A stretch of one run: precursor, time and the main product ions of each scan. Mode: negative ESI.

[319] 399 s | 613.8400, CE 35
- 203.0728 (57),
- 223.1380 (39),
- 371.0624 (86),
- 411.4012 (44),
- 461.8726 (65),
- 524.8188 (37),
- 525.8314 (78),
- 561.0083 (68),
- 590.3546 (100),
- 595.9301 (83)

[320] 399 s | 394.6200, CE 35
- 203.0074 (7),
- 299.8878 (9),
- 305.2077 (24),
- 348.0237 (12),
- 349.3275 (24),
- 349.9711 (100),
- 351.1231 (21),
- 359.9386 (9),
- 364.2309 (20),
- 364.9615 (12)

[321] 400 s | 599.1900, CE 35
- 231.9755 (11),
- 410.3260 (12),
- 509.0063 (17),
- 511.0062 (66),
- 519.2800 (30),
- 554.0101 (51),
- 575.9088 (49),
- 581.0748 (100),
- 581.8746 (25),
- 590.1082 (33)

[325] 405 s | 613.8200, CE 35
- 241.0605 (17),
- 370.1710 (12),
- 525.8701 (17),
- 556.0637 (100),
- 570.0245 (23),
- 581.2731 (10),
- 591.1135 (41),
- 595.6339 (31),
- 604.4543 (25),
- 607.7581 (38)

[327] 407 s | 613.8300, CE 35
- 352.2615 (13),
- 354.0931 (13),
- 453.2518 (26),
- 505.4534 (33),
- 523.8832 (78),
- 526.0332 (39),
- 531.9377 (100),
- 570.4395 (30),
- 577.9212 (22),
- 605.7281 (36)

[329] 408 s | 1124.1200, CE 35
- 1026.6829 (100)

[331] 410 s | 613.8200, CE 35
- 468.0988 (29),
- 526.1094 (64),
- 539.3809 (20),
- 544.1068 (45),
- 567.9708 (54),
- 570.5640 (29),
- 577.8070 (40),
- 590.5202 (79),
- 591.3339 (100),
- 595.7457 (25)

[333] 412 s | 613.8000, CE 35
- 525.9031 (83),
- 549.0499 (40),
- 550.4415 (46),
- 563.8754 (34),
- 568.9356 (75),
- 581.3260 (40),
- 590.2864 (100),
- 595.2197 (78),
- 604.3387 (68),
- 604.9444 (75)

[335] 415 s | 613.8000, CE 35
- 371.2023 (24),
- 525.7792 (23),
- 542.6232 (18),
- 569.2859 (25),
- 570.0067 (33),
- 576.3525 (100),
- 582.0082 (16),
- 590.5504 (79),
- 595.8569 (63),
- 604.9474 (26)

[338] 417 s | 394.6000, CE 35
- 204.8879 (21),
- 264.8900 (100),
- 272.9891 (14),
- 277.0760 (15),
- 323.0138 (31),
- 348.0012 (47),
- 349.0354 (48),
- 350.2302 (61),
- 350.9625 (49),
- 376.1823 (40)

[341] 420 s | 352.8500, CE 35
- 191.0598 (9),
- 218.7492 (10),
- 262.8997 (100),
- 264.9811 (24),
- 306.9357 (8),
- 325.2114 (4),
- 335.0600 (13)

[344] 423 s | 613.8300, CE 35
- 369.1565 (37),
- 405.4102 (29),
- 470.9131 (26),
- 525.8019 (71),
- 536.9647 (17),
- 570.0587 (50),
- 577.9617 (100),
- 590.7923 (31),
- 595.8364 (31),
- 604.2861 (43)

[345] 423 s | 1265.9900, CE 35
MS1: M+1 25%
- 1006.0973 (100),
- 1106.1404 (72)

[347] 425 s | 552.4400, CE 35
- 464.8226 (42),
- 478.0875 (39),
- 481.0323 (29),
- 505.8373 (82),
- 506.9092 (64),
- 508.0388 (29),
- 508.8121 (100),
- 533.8455 (72),
- 541.8719 (100),
- 543.4615 (65)

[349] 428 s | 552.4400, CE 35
- 434.9170 (26),
- 464.8748 (25),
- 484.8294 (30),
- 493.4930 (26),
- 506.0085 (62),
- 506.8099 (51),
- 508.2235 (38),
- 532.0808 (28),
- 534.1874 (100),
- 543.2752 (14)

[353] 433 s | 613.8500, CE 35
- 209.0833 (33),
- 465.0645 (16),
- 468.0365 (17),
- 525.8962 (56),
- 566.9789 (25),
- 568.2532 (71),
- 577.7534 (39),
- 590.5547 (100),
- 595.5278 (53),
- 604.4232 (21)

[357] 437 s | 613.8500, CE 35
- 545.5747 (16),
- 548.1729 (20),
- 567.3690 (11),
- 568.3425 (30),
- 569.4323 (59),
- 584.9892 (14),
- 590.2272 (39),
- 590.8466 (15),
- 595.8340 (83),
- 604.5794 (100)

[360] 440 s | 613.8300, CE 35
- 485.3080 (54),
- 523.0343 (41),
- 523.8776 (54),
- 525.9588 (77),
- 544.5831 (38),
- 559.9615 (49),
- 564.3821 (54),
- 568.2877 (52),
- 568.9718 (100),
- 593.2600 (38)

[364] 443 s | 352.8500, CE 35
- 188.8777 (4),
- 218.9648 (4),
- 253.0301 (11),
- 262.8403 (100),
- 264.9061 (23)

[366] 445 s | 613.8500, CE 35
- 526.0701 (22),
- 549.3173 (47),
- 559.7167 (43),
- 566.9693 (11),
- 568.6047 (100),
- 583.4670 (11),
- 584.9242 (34),
- 590.9565 (18),
- 593.4952 (28),
- 604.8917 (15)

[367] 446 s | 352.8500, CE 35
- 190.8005 (14),
- 218.8394 (13),
- 262.8686 (100),
- 264.9342 (18),
- 280.8828 (9),
- 298.3101 (5),
- 307.0488 (8),
- 308.0067 (5),
- 309.0449 (34),
- 335.1284 (5)

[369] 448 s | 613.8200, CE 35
- 523.6100 (62),
- 558.4540 (72),
- 568.1192 (70),
- 570.0483 (97),
- 590.9611 (32),
- 595.0738 (89),
- 595.8199 (72),
- 596.4396 (29),
- 597.3976 (18),
- 604.2503 (100)

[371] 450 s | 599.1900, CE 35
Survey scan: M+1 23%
- 308.1558 (20),
- 436.5064 (14),
- 484.2155 (39),
- 502.8904 (27),
- 511.2155 (53),
- 538.7128 (22),
- 545.9391 (27),
- 575.5012 (58),
- 581.0292 (100),
- 590.2883 (15)

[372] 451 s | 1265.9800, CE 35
- 924.0601 (14),
- 1005.9309 (17),
- 1105.7556 (100)

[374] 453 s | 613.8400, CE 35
- 439.7428 (18),
- 467.2563 (24),
- 512.2156 (19),
- 539.0751 (41),
- 569.4294 (35),
- 590.2575 (35),
- 595.1600 (45),
- 596.2358 (100),
- 600.5135 (56),
- 604.4755 (43)

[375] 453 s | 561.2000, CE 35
- 361.0478 (25),
- 471.0828 (47),
- 473.2498 (38),
- 514.5939 (30),
- 515.6284 (100),
- 516.5098 (52),
- 518.9467 (27),
- 538.3100 (54),
- 551.1328 (33),
- 551.8109 (70)

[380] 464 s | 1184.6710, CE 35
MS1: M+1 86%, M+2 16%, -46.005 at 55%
- 1078.7192 (49),
- 1138.9751 (100)

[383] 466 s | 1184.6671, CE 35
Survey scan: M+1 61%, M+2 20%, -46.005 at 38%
- 468.3698 (100)

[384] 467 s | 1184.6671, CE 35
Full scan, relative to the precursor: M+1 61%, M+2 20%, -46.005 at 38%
- 1097.6406 (17),
- 1138.5618 (24),
- 1165.8406 (100)

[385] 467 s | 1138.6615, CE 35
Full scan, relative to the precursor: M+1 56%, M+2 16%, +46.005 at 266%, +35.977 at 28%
- 620.6221 (32),
- 709.8174 (14),
- 727.1231 (30),
- 744.6176 (65),
- 836.6210 (13),
- 982.7051 (14),
- 992.7524 (84),
- 1096.7866 (85),
- 1120.8093 (100),
- 1121.8152 (66)

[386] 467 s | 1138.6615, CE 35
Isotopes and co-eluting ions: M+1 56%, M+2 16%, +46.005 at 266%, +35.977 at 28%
- 620.3375 (35),
- 744.5457 (66),
- 745.5379 (45),
- 992.6012 (73),
- 993.7052 (41),
- 1096.7817 (67),
- 1097.8510 (28),
- 1120.6272 (46),
- 1121.7441 (100),
- 1122.7466 (33)

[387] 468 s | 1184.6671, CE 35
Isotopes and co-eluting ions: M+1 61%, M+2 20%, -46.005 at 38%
- 844.2698 (100),
- 1098.5813 (47),
- 1168.2418 (48)

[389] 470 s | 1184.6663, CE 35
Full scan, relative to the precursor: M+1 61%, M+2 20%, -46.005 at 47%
- 929.6812 (100)

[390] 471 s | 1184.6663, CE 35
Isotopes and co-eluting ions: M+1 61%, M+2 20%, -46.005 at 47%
- 593.3984 (56),
- 809.7810 (100),
- 926.6123 (72),
- 1035.2729 (72)

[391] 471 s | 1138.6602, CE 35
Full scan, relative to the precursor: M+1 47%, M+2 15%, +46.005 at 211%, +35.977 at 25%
- 620.4868 (46),
- 709.5748 (24),
- 726.6073 (17),
- 744.6412 (88),
- 751.4755 (14),
- 757.5826 (15),
- 992.7017 (84),
- 1096.6704 (98),
- 1120.7437 (82),
- 1121.7151 (100)

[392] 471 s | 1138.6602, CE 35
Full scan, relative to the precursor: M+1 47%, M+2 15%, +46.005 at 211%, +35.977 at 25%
- 620.5345 (20),
- 744.5130 (99),
- 745.6412 (50),
- 992.5005 (40),
- 993.5046 (44),
- 1096.6224 (36),
- 1097.6948 (56),
- 1120.5775 (29),
- 1121.8105 (100),
- 1122.8640 (38)

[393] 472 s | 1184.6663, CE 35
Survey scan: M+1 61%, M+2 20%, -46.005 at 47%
- 1143.2936 (97),
- 1151.8447 (43),
- 1166.3192 (44),
- 1169.1904 (100)

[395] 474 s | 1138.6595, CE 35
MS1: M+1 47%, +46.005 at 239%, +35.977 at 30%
- 473.2488 (10),
- 491.4200 (26),
- 620.4253 (29),
- 637.4070 (15),
- 727.5558 (12),
- 744.7485 (100),
- 992.7357 (74),
- 1096.5125 (24),
- 1120.5555 (53),
- 1121.7964 (30)

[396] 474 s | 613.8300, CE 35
- 370.9771 (34),
- 467.0455 (27),
- 507.9437 (77),
- 524.9996 (100),
- 525.8084 (89),
- 568.0233 (41),
- 570.0617 (94),
- 590.7937 (42),
- 595.5112 (75),
- 596.1350 (42)

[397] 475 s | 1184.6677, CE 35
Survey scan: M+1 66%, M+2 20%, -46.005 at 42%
- 856.0399 (45),
- 1115.0256 (93),
- 1166.6796 (100)

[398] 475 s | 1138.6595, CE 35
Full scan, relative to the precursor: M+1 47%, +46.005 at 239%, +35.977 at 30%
- 620.3717 (21),
- 727.4803 (40),
- 744.5573 (61),
- 885.5117 (21),
- 992.5237 (100),
- 1096.6477 (63),
- 1097.7091 (91),
- 1120.8990 (32),
- 1121.6812 (35),
- 1122.6322 (35)

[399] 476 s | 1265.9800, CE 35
- 1006.0547 (42),
- 1038.3243 (38),
- 1105.8246 (100),
- 1177.6040 (25)

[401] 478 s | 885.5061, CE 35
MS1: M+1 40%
- 474.4136 (13),
- 491.2903 (100),
- 598.1811 (5),
- 602.2363 (10),
- 620.4131 (48),
- 695.5942 (14),
- 739.5002 (27),
- 779.6673 (4),
- 866.4383 (4),
- 867.5387 (33)

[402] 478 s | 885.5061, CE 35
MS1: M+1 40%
- 265.1459 (48),
- 474.5453 (30),
- 475.3708 (35),
- 491.4326 (64),
- 492.3937 (85),
- 619.8453 (34),
- 620.5934 (40),
- 739.7057 (100),
- 858.0386 (26),
- 868.4085 (85)

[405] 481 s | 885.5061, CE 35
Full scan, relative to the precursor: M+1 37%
- 264.2365 (17),
- 281.3073 (17),
- 473.3278 (16),
- 474.3553 (25),
- 491.4541 (99),
- 602.3859 (22),
- 620.3947 (74),
- 695.4749 (22),
- 739.5224 (100),
- 867.5440 (38)

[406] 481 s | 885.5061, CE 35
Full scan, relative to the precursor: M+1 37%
- 354.1592 (19),
- 474.3335 (92),
- 491.3478 (100),
- 492.5333 (60),
- 620.4708 (80),
- 621.3085 (40),
- 739.3809 (49),
- 740.3650 (69),
- 867.5575 (40),
- 868.6360 (57)

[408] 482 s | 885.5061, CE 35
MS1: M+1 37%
- 474.3711 (33),
- 491.5912 (100),
- 492.4009 (46),
- 621.6031 (27),
- 732.7737 (26),
- 739.5239 (37),
- 740.2938 (65),
- 741.2680 (54),
- 868.5798 (44),
- 869.6336 (38)

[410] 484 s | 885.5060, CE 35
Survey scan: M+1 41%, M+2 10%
- 264.3030 (9),
- 473.3967 (12),
- 474.4181 (30),
- 491.4543 (89),
- 576.4628 (30),
- 602.4949 (14),
- 619.9433 (14),
- 620.6478 (27),
- 739.3863 (100),
- 867.4921 (24)

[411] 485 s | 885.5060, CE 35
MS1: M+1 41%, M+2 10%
- 473.7976 (22),
- 474.4446 (47),
- 491.5302 (100),
- 492.3597 (36),
- 576.4626 (26),
- 577.3434 (24),
- 620.4310 (58),
- 739.5103 (63),
- 740.4749 (57),
- 867.5530 (43)

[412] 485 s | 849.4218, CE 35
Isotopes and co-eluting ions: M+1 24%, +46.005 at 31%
- 369.3489 (8),
- 467.4545 (12),
- 485.5410 (38),
- 579.3680 (17),
- 597.5284 (16),
- 807.4760 (73),
- 808.5806 (7),
- 831.4971 (7),
- 832.5083 (100),
- 833.5165 (8)

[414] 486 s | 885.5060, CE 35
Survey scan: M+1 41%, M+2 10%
- 282.3497 (24),
- 491.3384 (27),
- 621.4696 (48),
- 696.6147 (29),
- 740.3913 (89),
- 810.1448 (29),
- 819.8555 (40),
- 865.2338 (24),
- 868.6069 (100),
- 869.5601 (42)

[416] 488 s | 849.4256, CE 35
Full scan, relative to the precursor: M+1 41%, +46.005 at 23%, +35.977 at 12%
- 321.3358 (5),
- 477.1244 (5),
- 485.3962 (20),
- 597.4330 (13),
- 715.6193 (4),
- 805.4897 (6),
- 807.5917 (62),
- 831.0333 (11),
- 831.7176 (19),
- 832.5566 (100)

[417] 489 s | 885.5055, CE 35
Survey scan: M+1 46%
- 473.9953 (44),
- 475.0693 (39),
- 491.4562 (79),
- 492.4196 (82),
- 620.3002 (33),
- 621.4585 (51),
- 739.6375 (32),
- 740.5725 (100),
- 741.8387 (51),
- 868.5729 (30)

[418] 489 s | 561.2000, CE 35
- 465.1210 (32),
- 468.8804 (39),
- 470.8878 (19),
- 472.7440 (14),
- 474.0175 (22),
- 502.7314 (37),
- 516.1131 (15),
- 525.9062 (37),
- 538.0330 (100),
- 542.7325 (87)

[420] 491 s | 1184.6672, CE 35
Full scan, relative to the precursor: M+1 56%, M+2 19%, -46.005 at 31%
- 1038.6897 (13),
- 1104.0021 (32),
- 1138.5227 (100)

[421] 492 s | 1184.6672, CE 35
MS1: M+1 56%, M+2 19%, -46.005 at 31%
- 994.5824 (100),
- 1097.2478 (87)

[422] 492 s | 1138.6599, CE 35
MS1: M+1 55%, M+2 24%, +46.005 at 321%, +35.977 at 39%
- 744.4983 (69),
- 745.5105 (53),
- 975.5510 (20),
- 992.6293 (73),
- 993.6699 (43),
- 1096.6284 (67),
- 1097.7964 (47),
- 1120.5951 (38),
- 1121.7622 (100),
- 1122.7043 (38)

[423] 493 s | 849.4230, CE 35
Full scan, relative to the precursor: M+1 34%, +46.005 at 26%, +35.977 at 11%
- 485.2228 (34),
- 597.3600 (7),
- 644.8549 (9),
- 715.7197 (12),
- 769.5509 (8),
- 807.5042 (86),
- 813.4519 (12),
- 821.5903 (8),
- 825.6702 (25),
- 832.5037 (100)

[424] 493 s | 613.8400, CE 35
- 232.0108 (8),
- 525.3043 (8),
- 559.7852 (15),
- 560.6945 (38),
- 567.3444 (100),
- 568.6253 (38),
- 569.6843 (7),
- 570.6784 (12),
- 576.3696 (43),
- 595.6475 (71)

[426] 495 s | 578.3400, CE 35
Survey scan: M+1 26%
- 184.1196 (13),
- 203.0746 (23),
- 247.0860 (74),
- 264.1670 (100),
- 282.2473 (14),
- 312.3307 (15),
- 366.3265 (13),
- 410.3745 (30),
- 534.5038 (9),
- 560.4150 (27)

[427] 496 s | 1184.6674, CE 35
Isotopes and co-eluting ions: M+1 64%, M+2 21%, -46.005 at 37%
- 1135.0211 (100),
- 1166.4413 (23)

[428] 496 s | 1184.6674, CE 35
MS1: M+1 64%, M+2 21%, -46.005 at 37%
- 360.5236 (87),
- 826.1494 (100)

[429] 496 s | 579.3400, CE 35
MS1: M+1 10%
- 184.1746 (15),
- 203.1178 (29),
- 247.1022 (78),
- 264.1700 (100),
- 265.1599 (14),
- 282.3126 (13),
- 312.2731 (22),
- 410.4333 (33),
- 560.4056 (44),
- 561.5267 (14)

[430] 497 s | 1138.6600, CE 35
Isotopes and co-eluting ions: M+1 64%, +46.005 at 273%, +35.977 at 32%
- 517.4395 (10),
- 620.3813 (28),
- 726.5549 (16),
- 727.4127 (25),
- 744.5682 (56),
- 757.5381 (13),
- 992.4407 (60),
- 1096.6033 (67),
- 1120.6815 (77),
- 1121.6250 (100)

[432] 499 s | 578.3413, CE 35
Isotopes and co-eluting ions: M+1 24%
- 184.1448 (14),
- 203.1898 (28),
- 247.0889 (75),
- 264.1405 (100),
- 282.2414 (12),
- 312.2281 (21),
- 410.4126 (24),
- 432.3047 (8),
- 534.5287 (8),
- 560.3868 (36)

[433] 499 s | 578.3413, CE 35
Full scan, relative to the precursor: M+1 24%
- 184.1445 (11),
- 203.0915 (24),
- 247.1372 (68),
- 248.0964 (10),
- 264.1340 (100),
- 265.1374 (11),
- 312.3052 (20),
- 410.3696 (21),
- 560.4240 (36),
- 561.4600 (11)

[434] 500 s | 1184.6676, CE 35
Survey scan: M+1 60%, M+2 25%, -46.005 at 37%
- 1017.6528 (100),
- 1055.5557 (43),
- 1166.1421 (59)

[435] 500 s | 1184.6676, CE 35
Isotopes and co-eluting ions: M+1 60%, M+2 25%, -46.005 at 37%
- 1069.2941 (67),
- 1166.1992 (100),
- 1167.0326 (93)

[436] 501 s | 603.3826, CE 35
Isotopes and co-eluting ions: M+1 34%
- 515.5726 (10),
- 559.4444 (100)

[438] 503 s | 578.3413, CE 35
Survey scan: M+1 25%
- 184.0657 (12),
- 203.1067 (30),
- 247.1016 (77),
- 264.1491 (100),
- 282.2446 (12),
- 312.3239 (18),
- 410.3562 (23),
- 414.4536 (7),
- 507.4053 (8),
- 560.4393 (38)

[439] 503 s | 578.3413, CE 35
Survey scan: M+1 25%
- 184.1255 (14),
- 203.0780 (25),
- 247.0821 (70),
- 248.2288 (9),
- 264.1647 (100),
- 265.1672 (12),
- 282.2396 (12),
- 312.2816 (18),
- 410.3099 (20),
- 560.4366 (36)

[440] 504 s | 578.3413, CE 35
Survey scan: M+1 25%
- 203.2295 (24),
- 204.1253 (20),
- 247.1619 (61),
- 248.2199 (54),
- 264.1827 (99),
- 265.2282 (100),
- 312.1763 (20),
- 313.3528 (17),
- 411.3900 (26),
- 561.4443 (72)

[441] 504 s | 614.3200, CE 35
- 578.4822 (100)

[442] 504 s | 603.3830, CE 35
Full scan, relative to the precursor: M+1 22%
- 515.5431 (14),
- 559.5048 (100)

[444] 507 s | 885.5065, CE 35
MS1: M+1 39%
- 264.0554 (6),
- 281.2084 (12),
- 473.3307 (10),
- 474.3317 (34),
- 491.4308 (100),
- 576.5546 (8),
- 602.3254 (18),
- 620.3511 (60),
- 739.4811 (64),
- 867.6324 (51)

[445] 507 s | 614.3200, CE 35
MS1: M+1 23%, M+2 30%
- 578.4752 (100)

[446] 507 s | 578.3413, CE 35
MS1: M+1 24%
- 203.1779 (23),
- 204.1391 (18),
- 247.1135 (76),
- 248.1857 (47),
- 264.1271 (100),
- 265.1752 (92),
- 312.2502 (15),
- 410.4149 (15),
- 411.3477 (24),
- 561.4544 (63)

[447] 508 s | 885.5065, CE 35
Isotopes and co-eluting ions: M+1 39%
- 474.4506 (42),
- 475.3757 (17),
- 491.3576 (100),
- 492.4803 (32),
- 602.7808 (30),
- 620.4549 (61),
- 621.5626 (44),
- 739.3959 (83),
- 740.4882 (50),
- 867.5281 (55)

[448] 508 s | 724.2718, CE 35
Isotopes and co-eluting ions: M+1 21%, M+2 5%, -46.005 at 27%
- 680.5771 (100),
- 687.9902 (53),
- 705.5469 (18),
- 706.5389 (75)

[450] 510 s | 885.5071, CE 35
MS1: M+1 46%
- 264.2918 (8),
- 473.4951 (18),
- 474.4282 (31),
- 491.2971 (100),
- 576.4338 (17),
- 602.2813 (13),
- 620.3870 (81),
- 695.6573 (7),
- 739.4957 (61),
- 867.7339 (43)

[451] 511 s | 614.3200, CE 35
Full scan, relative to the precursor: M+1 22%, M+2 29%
- 578.5123 (100),
- 591.7773 (3)

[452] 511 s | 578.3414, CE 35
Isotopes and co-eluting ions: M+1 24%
- 203.1090 (29),
- 204.1079 (27),
- 247.0742 (65),
- 248.1961 (55),
- 264.1641 (96),
- 265.2050 (100),
- 313.2573 (25),
- 411.4622 (22),
- 561.4437 (62),
- 562.5250 (18)

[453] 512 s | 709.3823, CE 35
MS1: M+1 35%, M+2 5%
- 203.2253 (10),
- 247.1918 (22),
- 264.1097 (32),
- 297.1979 (33),
- 315.2173 (40),
- 443.4056 (17),
- 507.4171 (100),
- 519.2615 (11),
- 563.3948 (21),
- 579.6133 (14)

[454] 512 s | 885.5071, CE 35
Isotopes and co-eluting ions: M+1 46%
- 264.1895 (23),
- 474.4106 (47),
- 491.4020 (98),
- 492.3953 (24),
- 576.3978 (22),
- 620.4426 (100),
- 621.4551 (34),
- 739.3803 (54),
- 740.4472 (40),
- 867.6124 (76)

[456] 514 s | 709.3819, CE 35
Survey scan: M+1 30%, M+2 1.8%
- 203.2078 (28),
- 247.2453 (61),
- 249.1286 (51),
- 356.3427 (29),
- 507.3964 (100),
- 519.5210 (90),
- 563.3304 (89)

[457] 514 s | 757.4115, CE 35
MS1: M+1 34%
- 226.1664 (18),
- 233.1153 (11),
- 264.2000 (19),
- 346.2677 (29),
- 363.3731 (96),
- 567.4228 (14),
- 611.4014 (85),
- 620.4223 (19),
- 631.2592 (16),
- 739.5431 (100)

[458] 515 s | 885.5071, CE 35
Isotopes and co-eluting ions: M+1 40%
- 264.2397 (14),
- 474.3356 (29),
- 491.4231 (100),
- 602.3204 (17),
- 619.5660 (6),
- 620.5250 (35),
- 739.4367 (60),
- 740.4745 (8),
- 795.2238 (12),
- 867.5562 (21)

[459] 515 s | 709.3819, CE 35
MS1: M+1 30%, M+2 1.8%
- 203.0869 (11),
- 247.2060 (18),
- 264.1390 (34),
- 297.1636 (27),
- 315.1684 (77),
- 316.0916 (15),
- 443.3620 (14),
- 507.4675 (100),
- 508.4374 (28),
- 563.3395 (62)

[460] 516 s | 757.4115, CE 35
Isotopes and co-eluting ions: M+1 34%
- 264.2117 (23),
- 346.3131 (29),
- 363.2593 (100),
- 364.3757 (21),
- 611.3626 (74),
- 612.4228 (51),
- 620.6450 (27),
- 713.5701 (20),
- 739.4805 (92),
- 740.5392 (70)

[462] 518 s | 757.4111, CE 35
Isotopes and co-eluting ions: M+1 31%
- 226.1345 (13),
- 345.3347 (17),
- 346.3164 (19),
- 363.2996 (75),
- 491.4080 (12),
- 492.6024 (12),
- 567.5153 (10),
- 611.5026 (77),
- 620.4982 (13),
- 739.5069 (100)

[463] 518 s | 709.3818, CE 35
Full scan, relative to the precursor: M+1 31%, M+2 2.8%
- 247.1986 (17),
- 264.2446 (29),
- 282.3475 (5),
- 297.2099 (17),
- 315.1743 (62),
- 463.3829 (6),
- 507.3791 (100),
- 563.3210 (36),
- 579.5922 (7),
- 580.5255 (10)

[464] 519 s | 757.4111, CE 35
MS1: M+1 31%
- 264.2041 (17),
- 345.2310 (15),
- 346.2705 (39),
- 363.2852 (100),
- 364.4506 (17),
- 611.3858 (62),
- 612.4103 (49),
- 620.5506 (18),
- 739.5190 (77),
- 740.5087 (57)

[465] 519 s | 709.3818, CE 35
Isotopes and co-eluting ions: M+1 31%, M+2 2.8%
- 247.1386 (19),
- 264.1362 (27),
- 297.2134 (16),
- 298.2707 (9),
- 315.1583 (65),
- 443.4471 (11),
- 507.4557 (100),
- 508.4587 (32),
- 519.4387 (9),
- 563.2083 (40)

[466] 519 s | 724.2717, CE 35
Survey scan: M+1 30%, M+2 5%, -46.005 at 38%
- 484.9137 (43),
- 520.2674 (51),
- 556.3810 (48),
- 578.2101 (36),
- 635.7737 (37),
- 661.0396 (44),
- 668.6639 (54),
- 669.8149 (21),
- 705.3661 (100),
- 706.8066 (32)

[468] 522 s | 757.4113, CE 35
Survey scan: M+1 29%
- 247.1568 (8),
- 345.3824 (11),
- 346.3845 (20),
- 363.3270 (86),
- 567.6254 (16),
- 576.4698 (9),
- 611.4426 (70),
- 620.5684 (13),
- 631.2388 (19),
- 739.5456 (100)

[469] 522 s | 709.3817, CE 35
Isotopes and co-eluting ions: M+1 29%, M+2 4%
- 247.1230 (19),
- 264.2566 (30),
- 282.2302 (13),
- 297.0482 (26),
- 315.2371 (64),
- 443.3198 (9),
- 507.4417 (100),
- 508.4309 (22),
- 563.3834 (38),
- 578.3622 (8)

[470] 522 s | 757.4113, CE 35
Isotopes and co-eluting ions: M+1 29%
- 226.2848 (20),
- 246.9902 (17),
- 264.0983 (26),
- 345.2969 (17),
- 346.3482 (34),
- 363.2988 (100),
- 611.3740 (40),
- 612.5622 (58),
- 739.4270 (92),
- 740.4706 (92)

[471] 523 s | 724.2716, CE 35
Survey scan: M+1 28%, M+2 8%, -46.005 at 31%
- 278.2581 (52),
- 520.5549 (17),
- 556.2518 (59),
- 624.0643 (25),
- 629.4724 (100),
- 675.7900 (80),
- 678.3051 (39),
- 682.2359 (46),
- 688.3140 (60),
- 706.4968 (69)

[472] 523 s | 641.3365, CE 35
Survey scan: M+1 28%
- 578.4877 (100)

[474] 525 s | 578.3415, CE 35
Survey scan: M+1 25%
- 184.0902 (13),
- 203.0851 (28),
- 247.0742 (58),
- 264.1599 (100),
- 282.2226 (9),
- 312.3428 (18),
- 410.3577 (22),
- 432.2412 (10),
- 507.4830 (8),
- 560.4883 (36)

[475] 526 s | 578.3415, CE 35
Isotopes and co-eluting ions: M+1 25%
- 184.0989 (12),
- 203.1541 (25),
- 247.1345 (61),
- 264.1607 (100),
- 265.2267 (10),
- 282.2696 (7),
- 312.2885 (20),
- 410.3596 (18),
- 560.5007 (29),
- 561.5385 (8)

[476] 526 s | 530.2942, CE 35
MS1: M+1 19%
- 212.1818 (8),
- 238.1508 (32),
- 256.0889 (100),
- 273.1266 (7),
- 512.4161 (17)

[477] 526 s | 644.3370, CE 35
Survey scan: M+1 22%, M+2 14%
- 237.0714 (10),
- 255.2159 (19),
- 370.2936 (18),
- 511.9453 (7),
- 512.5544 (11),
- 529.3451 (30),
- 554.3972 (13),
- 608.0053 (6),
- 626.4312 (100),
- 627.4028 (32)

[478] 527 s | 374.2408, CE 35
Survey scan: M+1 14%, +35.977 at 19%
- 145.1047 (11),
- 228.2051 (7),
- 330.2788 (100)

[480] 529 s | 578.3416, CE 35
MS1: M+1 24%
- 184.0546 (17),
- 203.1089 (29),
- 247.1730 (69),
- 264.1270 (100),
- 282.2444 (10),
- 312.2917 (24),
- 410.3369 (24),
- 432.3284 (7),
- 507.4069 (8),
- 560.4503 (40)

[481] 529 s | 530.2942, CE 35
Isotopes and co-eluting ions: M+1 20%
- 212.0948 (12),
- 238.0815 (35),
- 256.1213 (100),
- 273.2246 (10),
- 384.3409 (4),
- 512.4012 (21)

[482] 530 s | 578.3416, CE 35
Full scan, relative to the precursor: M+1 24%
- 184.1038 (13),
- 203.0960 (25),
- 247.1032 (66),
- 248.1841 (10),
- 264.1548 (100),
- 265.2075 (13),
- 282.3246 (10),
- 312.2700 (18),
- 410.2946 (20),
- 560.3987 (32)

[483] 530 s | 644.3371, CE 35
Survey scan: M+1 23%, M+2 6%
- 237.2220 (9),
- 255.2164 (35),
- 370.2714 (25),
- 511.8544 (7),
- 512.4897 (16),
- 529.4100 (32),
- 554.3519 (7),
- 609.5159 (7),
- 626.4318 (100),
- 627.5021 (30)

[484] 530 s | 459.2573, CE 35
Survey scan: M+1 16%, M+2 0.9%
- 212.2365 (5),
- 238.1792 (22),
- 256.2180 (100),
- 441.2481 (10)

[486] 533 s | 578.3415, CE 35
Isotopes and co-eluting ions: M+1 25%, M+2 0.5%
- 184.0899 (13),
- 203.1407 (23),
- 247.1743 (60),
- 264.2133 (100),
- 282.1760 (10),
- 312.2654 (19),
- 410.3792 (24),
- 432.4227 (8),
- 507.4389 (8),
- 560.4303 (41)

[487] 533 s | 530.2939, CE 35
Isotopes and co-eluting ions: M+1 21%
- 212.1015 (8),
- 238.1316 (31),
- 256.1330 (100),
- 273.2508 (9),
- 512.3454 (23)

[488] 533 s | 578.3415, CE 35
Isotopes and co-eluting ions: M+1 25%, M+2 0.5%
- 184.0551 (10),
- 203.2060 (29),
- 247.1126 (61),
- 264.1722 (100),
- 265.3037 (11),
- 282.3045 (10),
- 312.2509 (18),
- 410.3466 (26),
- 560.4598 (34),
- 561.4261 (11)

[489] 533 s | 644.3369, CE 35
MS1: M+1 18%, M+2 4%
- 255.1133 (40),
- 352.2996 (14),
- 370.2902 (30),
- 511.8331 (12),
- 512.5304 (16),
- 529.3887 (35),
- 554.4113 (7),
- 609.4915 (9),
- 626.4087 (100),
- 627.3823 (38)

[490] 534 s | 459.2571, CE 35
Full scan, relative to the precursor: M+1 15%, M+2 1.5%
- 202.1171 (3),
- 212.1523 (4),
- 238.0988 (22),
- 256.2263 (100),
- 441.2622 (11)

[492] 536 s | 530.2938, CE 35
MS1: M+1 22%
- 212.2264 (9),
- 238.1166 (29),
- 239.2099 (3),
- 256.1176 (100),
- 257.1458 (15),
- 273.2040 (8),
- 384.1700 (3),
- 512.3336 (20),
- 513.4308 (6)

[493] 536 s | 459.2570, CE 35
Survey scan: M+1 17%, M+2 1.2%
- 212.2239 (5),
- 238.1717 (17),
- 256.1891 (100),
- 441.3363 (12)

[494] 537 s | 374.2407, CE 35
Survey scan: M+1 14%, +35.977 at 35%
- 144.9763 (11),
- 228.1241 (5),
- 330.2512 (100)

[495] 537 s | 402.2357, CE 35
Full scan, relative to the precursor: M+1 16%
- 128.0015 (12),
- 144.9736 (5),
- 238.2311 (24),
- 256.1375 (100),
- 384.2770 (96)

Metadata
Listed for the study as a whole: food metagenome, blank sample
Acquired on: LTQ-FT (Thermo Fisher Scientific)
Sample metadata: organism: food metagenome; food: Cheeses (processed)
Dataset: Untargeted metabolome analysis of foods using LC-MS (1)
